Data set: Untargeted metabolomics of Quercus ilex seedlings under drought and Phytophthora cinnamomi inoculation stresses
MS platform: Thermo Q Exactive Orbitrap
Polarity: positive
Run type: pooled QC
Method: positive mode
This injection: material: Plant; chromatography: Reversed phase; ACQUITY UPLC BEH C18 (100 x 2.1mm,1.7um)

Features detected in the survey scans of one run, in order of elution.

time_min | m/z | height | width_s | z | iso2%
6.59 | 423.2556 | 4.6e6 | 4 | 1 | -
6.59 | 423.7590 | 4.3e6 | 4 | 2 | -
6.59 | 439.2685 | 3.7e6 | 3 | 2 | -
6.59 | 88.0635 | 3.5e6 | 3 | - | -
6.59 | 88.0651 | 3.2e6 | 3 | - | -
6.59 | 99.1990 | 3.1e6 | 3 | - | -
6.59 | 419.3292 | 3.0e6 | 3 | 2 | -
6.59 | 811.5682 | 2.5e6 | 3 | 2 | -
6.59 | 837.6525 | 2.1e6 | 5 | 1 | -
6.59 | 830.5492 | 1.7e6 | 3 | 1 | -
6.59 | 90.6173 | 1.7e6 | 4 | - | -
6.59 | 90.6191 | 1.7e6 | 4 | - | -
6.59 | 88.1749 | 1.4e6 | 3 | - | -
6.59 | 88.1766 | 1.3e6 | 3 | - | -
6.59 | 99.3243 | 1.2e6 | 3 | - | -
6.59 | 427.7572 | 1.1e6 | 4 | - | -
6.59 | 114.0912 | 9.9e5 | 3 | - | -
6.59 | 429.2574 | 9.3e5 | 3 | - | -
6.59 | 449.7664 | 8.9e5 | 4 | 2 | -
6.59 | 452.7753 | 8.6e5 | 3 | - | -
6.61 | 193.1196 | 7.5e6 | 6 | - | -
6.61 | 523.2740 | 4.0e6 | 4 | 1 | -
6.61 | 575.4319 | 2.3e6 | 3 | 2 | -
6.62 | 545.2559 | 4.3e6 | 7 | 1 | -
6.62 | 417.1533 | 1.1e6 | 7 | - | -
6.63 | 247.1300 | 4.5e6 | 4 | - | -
6.63 | 225.1481 | 3.7e6 | 4 | - | -
6.63 | 509.8848 | 2.4e6 | 4 | 2 | -
6.63 | 491.3194 | 1.7e6 | 3 | - | -
6.63 | 242.1745 | 1.3e6 | 8 | - | -
6.63 | 469.3377 | 1.3e6 | 3 | - | -
6.63 | 637.2242 | 1.1e6 | 3 | - | -
6.63 | 241.1043 | 8.5e5 | 3 | - | -
6.65 | 249.1456 | 8.7e6 | 6 | 1 | -
6.65 | 179.1427 | 5.1e6 | 6 | 1 | -
6.65 | 487.2140 | 4.5e6 | 4 | 1 | -
6.65 | 609.2296 | 3.0e6 | 3 | - | -
6.65 | 193.0856 | 3.0e6 | 6 | - | -
6.65 | 359.1481 | 2.8e6 | 4 | - | -
6.65 | 333.1902 | 2.4e6 | 4 | - | -
6.65 | 395.7929 | 2.1e6 | 3 | 2 | -
6.65 | 195.1351 | 1.9e6 | 4 | - | -
6.65 | 389.1589 | 1.9e6 | 5 | - | -
6.65 | 361.1639 | 1.6e6 | 4 | - | -
6.65 | 501.2297 | 1.5e6 | 5 | - | -
6.65 | 844.5866 | 1.4e6 | 2 | - | -
6.65 | 350.2166 | 1.3e6 | 4 | - | -
6.65 | 520.8756 | 1.3e6 | 3 | 2 | -
6.65 | 244.1903 | 1.0e6 | 7 | - | -
6.65 | 293.1012 | 9.8e5 | 2 | - | -
6.66 | 611.2453 | 4.8e6 | 3 | 1 | -
6.66 | 137.1322 | 3.5e6 | 4 | - | -
6.66 | 561.2296 | 3.1e6 | 5 | 1 | -
6.66 | 167.0699 | 2.4e6 | 6 | - | -
6.66 | 441.2086 | 1.9e6 | 7 | 1 | -
6.66 | 445.1823 | 1.6e6 | 3 | - | -
6.66 | 272.2215 | 1.5e6 | 3 | - | -
6.66 | 535.2507 | 1.2e6 | 5 | - | -
6.66 | 525.1935 | 1.1e6 | 4 | - | -
6.66 | 371.1480 | 1.0e6 | 6 | - | -
6.66 | 198.1484 | 8.4e5 | 3 | - | -
6.67 | 399.2709 | 5.2e6 | 5 | 1 | -
6.67 | 211.1687 | 3.9e6 | 5 | - | -
6.67 | 251.1612 | 3.5e6 | 5 | - | -
6.67 | 250.0774 | 3.2e6 | 8 | 2 | -
6.67 | 129.0542 | 2.5e6 | 6 | - | -
6.69 | 607.2135 | 3.3e6 | 3 | 1 | -
6.69 | 265.1404 | 2.0e6 | 4 | - | -
6.69 | 835.3129 | 2.0e6 | 4 | - | -
6.69 | 387.1430 | 1.1e6 | 6 | - | -
6.69 | 243.1585 | 1.0e6 | 3 | - | -
6.70 | 147.1165 | 5.4e6 | 5 | 1 | -
6.70 | 325.1315 | 4.3e6 | 3 | - | -
6.70 | 105.0696 | 4.2e6 | 4 | - | -
6.70 | 122.0723 | 3.5e6 | 4 | - | -
6.70 | 340.0961 | 3.4e6 | 3 | - | -
6.70 | 123.0801 | 2.9e6 | 4 | - | -
6.70 | 117.0696 | 2.8e6 | 3 | - | -
6.70 | 523.1775 | 2.5e6 | 4 | 1 | -
6.70 | 397.1832 | 2.5e6 | 9 | 1 | -
6.70 | 247.1089 | 2.5e6 | 4 | - | -
6.70 | 277.1279 | 2.3e6 | 3 | - | -
6.70 | 308.0699 | 2.0e6 | 4 | - | -
6.70 | 391.1355 | 1.9e6 | 3 | - | -
6.70 | 311.0781 | 1.9e6 | 3 | - | -
6.70 | 107.0489 | 1.8e6 | 3 | - | -
6.70 | 399.2369 | 1.8e6 | 4 | - | -
6.70 | 577.2245 | 1.7e6 | 4 | - | -
6.70 | 309.1542 | 1.7e6 | 4 | - | -
6.70 | 354.1505 | 1.6e6 | 3 | - | -
6.70 | 237.1843 | 1.6e6 | 4 | - | -
6.70 | 115.0539 | 1.4e6 | 4 | - | -
6.70 | 421.2187 | 1.4e6 | 3 | - | -
6.70 | 299.1223 | 1.4e6 | 4 | - | -
6.70 | 309.0782 | 1.3e6 | 4 | - | -
6.70 | 317.0722 | 1.2e6 | 3 | - | -
6.70 | 91.0538 | 1.1e6 | 4 | - | -
6.70 | 326.1169 | 1.1e6 | 3 | - | -
6.70 | 209.1636 | 1.0e6 | 6 | - | -
6.70 | 223.1689 | 9.9e5 | 4 | - | -
